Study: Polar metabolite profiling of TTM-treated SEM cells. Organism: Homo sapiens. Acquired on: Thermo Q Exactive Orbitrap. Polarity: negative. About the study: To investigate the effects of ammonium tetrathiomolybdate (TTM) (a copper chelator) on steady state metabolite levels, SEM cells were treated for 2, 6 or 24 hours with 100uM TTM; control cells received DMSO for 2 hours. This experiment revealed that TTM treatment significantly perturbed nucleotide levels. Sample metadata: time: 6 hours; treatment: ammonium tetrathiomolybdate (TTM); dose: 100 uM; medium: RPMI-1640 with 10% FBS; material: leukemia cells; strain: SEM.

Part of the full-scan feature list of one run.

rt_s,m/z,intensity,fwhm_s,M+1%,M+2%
251,234.984,5.0e6,74,-,-
252,152.989,2.5e8,101,-,-
252,174.983,8.6e6,68,-,-
252,138.988,7.8e6,36,-,-
253,122.991,7.4e7,26,-,-
253,199.009,2.2e7,83,17,-
253,232.992,5.0e6,38,-,-
254,138.986,5.0e8,86,6,5
254,200.017,3.1e7,83,-,-
254,216.978,1.2e7,79,-,-
254,123.986,5.0e6,11,-,-
255,257.981,3.7e9,87,13,11
255,229.986,2.9e8,86,12,-
256,245.981,1.6e7,85,-,-
256,260.968,4.3e6,82,-,-
257,305.969,7.5e6,60,-,-
257,256.973,4.6e6,49,-,-
257,258.003,4.5e6,26,-,-
257,262.983,3.8e6,21,-,-
259,350.975,3.2e8,85,-,-
259,110.991,7.5e7,62,-,-
260,275.979,7.8e7,85,-,-
260,139.989,3.3e7,8,-,-
260,172.022,1.3e7,78,-,-
260,201.991,9.1e6,79,-,-
260,174.001,5.0e6,34,-,-
261,307.988,9.9e7,87,-,-
261,303.974,6.1e7,84,-,-
261,233.981,2.9e7,86,-,-
261,274.979,1.4e7,78,-,-
261,228.978,8.6e6,39,-,-
261,306.966,6.8e6,49,-,-
262,138.019,3.2e7,84,-,-
262,261.995,7.1e6,52,-,-
263,260.980,4.2e7,86,-,-
263,227.004,2.4e7,84,-,-
263,199.982,1.3e7,77,-,-
263,164.017,6.3e6,37,-,-
264,197.986,2.1e8,87,-,-
264,153.992,1.3e7,87,-,-
264,212.983,7.0e6,71,-,-
264,232.985,4.3e6,80,-,-
266,351.978,4.8e7,85,-,-
266,87.996,7.9e6,44,-,-
266,206.989,4.6e6,64,-,-
267,106.996,1.2e7,90,-,-
267,205.974,3.8e6,55,-,-
268,394.964,4.1e9,123,-,-
268,110.991,7.0e7,10,-,-
268,98.743,6.9e6,131,-,-
268,353.973,6.2e6,71,-,-
268,202.986,4.5e6,62,-,-
268,812.920,4.2e6,13,-,-
269,231.989,3.8e7,83,-,-
269,124.986,4.3e6,33,-,-
270,260.987,3.7e7,85,6,-
270,308.990,1.0e7,91,-,-
270,184.022,3.9e6,38,-,-
271,169.991,2.1e8,87,-,-
271,196.978,8.1e7,84,-,-
271,273.975,7.6e7,84,-,-
271,232.973,3.7e7,84,-,-
271,213.991,2.4e7,84,-,-
271,257.995,2.4e7,33,-,-
271,275.972,7.6e6,82,-,-
271,162.002,6.7e6,66,-,-
271,201.001,6.5e6,77,-,-
272,154.996,5.0e6,82,-,-
274,197.977,8.5e6,26,-,-
275,396.959,3.3e8,124,16,-
275,87.885,2.6e7,44,-,-
275,262.982,3.8e6,16,-,-
276,123.998,1.1e7,77,-,-
276,94.996,3.8e6,21,-,-
277,308.980,7.5e7,86,-,-
277,122.991,7.1e7,8,-,-
278,197.480,9.6e6,39,-,-
278,398.955,8.3e6,52,-,-
279,87.995,5.1e6,30,-,-
279,226.008,4.5e6,14,-,-
280,395.967,6.6e8,124,-,-
280,352.970,3.0e7,86,-,-
280,87.884,3.0e7,7,-,-
280,87.883,1.8e7,44,-,-
280,151.981,1.1e7,49,-,-
280,791.014,5.8e6,54,-,-
280,214.986,5.3e6,24,-,-
282,306.985,7.6e8,89,-,-
282,153.996,5.3e8,92,7,4
282,792.937,1.9e8,59,-,-
282,230.981,1.1e7,80,-,-
282,171.014,8.2e6,48,-,-
282,123.994,6.8e6,17,-,-
282,201.020,4.4e6,77,-,-
282,258.091,3.7e6,72,-,-
283,260.992,3.9e7,85,-,-
283,394.943,2.9e7,84,-,-
283,231.982,2.9e7,83,-,-
284,304.977,1.1e7,78,-,-
284,257.959,5.8e6,16,-,-
285,394.937,2.7e7,95,-,-
285,394.930,1.1e7,28,-,-
285,398.966,8.0e6,30,-,-
285,278.983,5.0e6,48,-,-
285,307.003,4.9e6,9,-,-
286,790.939,8.9e8,59,34,-
286,793.939,6.4e7,57,29,9
286,87.885,3.3e7,15,-,-
286,87.883,1.9e7,14,-,-
286,87.996,1.0e7,29,-,-
286,138.989,5.7e6,47,-,-
286,257.870,3.7e6,77,-,-
287,276.987,4.4e7,84,-,-
287,189.991,6.2e6,83,-,-
289,394.986,1.3e7,21,-,-
289,215.994,7.9e6,74,-,-
290,171.987,1.6e7,14,-,-
290,170.995,1.4e7,84,-,-
290,321.984,9.2e6,36,-,-
290,306.966,7.2e6,28,-,-
290,112.986,5.6e6,5,-,-
290,228.996,4.5e6,58,-,-
291,277.995,8.9e6,22,-,-
292,140.981,2.4e7,30,-,-
292,198.989,2.0e7,84,-,-
292,217.986,1.7e7,84,-,-
292,309.984,1.2e7,90,-,-
292,301.010,1.1e7,82,-,-
292,262.988,5.0e6,74,-,-
293,110.991,7.3e7,26,-,-
293,122.991,6.6e7,14,-,-
293,139.989,2.8e7,11,9,-
293,107.991,1.7e7,87,-,-
293,261.973,5.6e6,12,-,-
293,198.001,4.8e6,70,-,-
293,225.996,4.4e6,24,-,-
300,319.003,4.0e6,25,-,-
301,269.038,2.6e7,25,16,-
301,181.991,6.7e6,22,-,-
302,305.051,1.1e7,28,-,-
303,275.012,5.7e7,26,13,-
303,228.012,5.0e7,26,14,6
303,758.968,2.4e7,30,36,19
303,198.014,7.1e6,23,-,-
303,245.015,5.3e6,24,-,-
305,272.001,2.4e7,24,15,6
305,184.961,1.2e7,43,-,-
305,153.992,5.5e6,14,-,-
305,171.077,4.2e6,10,-,-
306,362.992,6.5e7,26,18,8
306,147.030,8.8e6,15,-,-
307,394.986,1.3e7,15,-,-
308,89.024,7.7e6,6,-,-
310,178.992,4.6e6,32,-,-
312,130.087,9.6e6,17,-,-
313,137.104,4.4e6,15,-,-
313,228.950,3.8e6,26,-,-
314,335.061,3.9e6,23,-,-
316,89.024,1.4e7,8,-,-
317,94.980,8.5e6,40,-,-
322,124.994,4.6e6,37,-,-
328,394.999,5.7e6,8,-,-
329,110.991,2.1e7,12,-,-
333,89.024,1.1e7,6,-,-
337,101.024,3.8e6,31,-,-
340,394.999,5.3e6,52,-,-
341,94.980,4.6e6,14,-,-
343,89.024,7.0e6,7,-,-
346,172.025,4.1e6,45,-,-
352,426.936,5.7e7,64,16,14
353,394.986,9.6e6,16,-,-
355,110.991,9.9e6,7,-,-
359,87.885,9.5e6,52,-,-
359,98.743,4.1e6,12,-,-
362,122.991,1.1e7,7,-,-
368,98.743,4.5e6,7,-,-
374,98.743,4.3e6,16,-,-
381,128.035,6.1e6,5,-,-
382,75.009,4.3e6,6,-,-
384,138.019,5.4e6,46,8,-
385,812.921,4.6e6,52,34,-
389,335.042,5.1e6,12,9,-
390,287.040,3.9e6,22,17,-
391,163.024,1.2e7,19,6,-
392,75.009,8.9e6,10,-,-
395,173.009,9.3e7,12,6,2
395,128.035,3.0e7,16,6,-
396,364.990,1.8e8,14,15,8
396,273.999,1.1e7,15,13,-
396,111.008,7.5e6,15,7,-
396,321.000,6.1e6,14,14,-
396,291.052,5.3e6,10,10,-
396,147.030,4.2e6,15,-,-
396,146.046,3.9e6,12,9,-
397,89.024,3.3e7,5,-,-
397,263.040,1.9e7,15,9,-
397,152.035,1.4e7,10,8,-
397,193.035,1.2e7,10,7,-
397,258.061,5.1e6,12,13,-
397,201.040,5.0e6,13,-,-
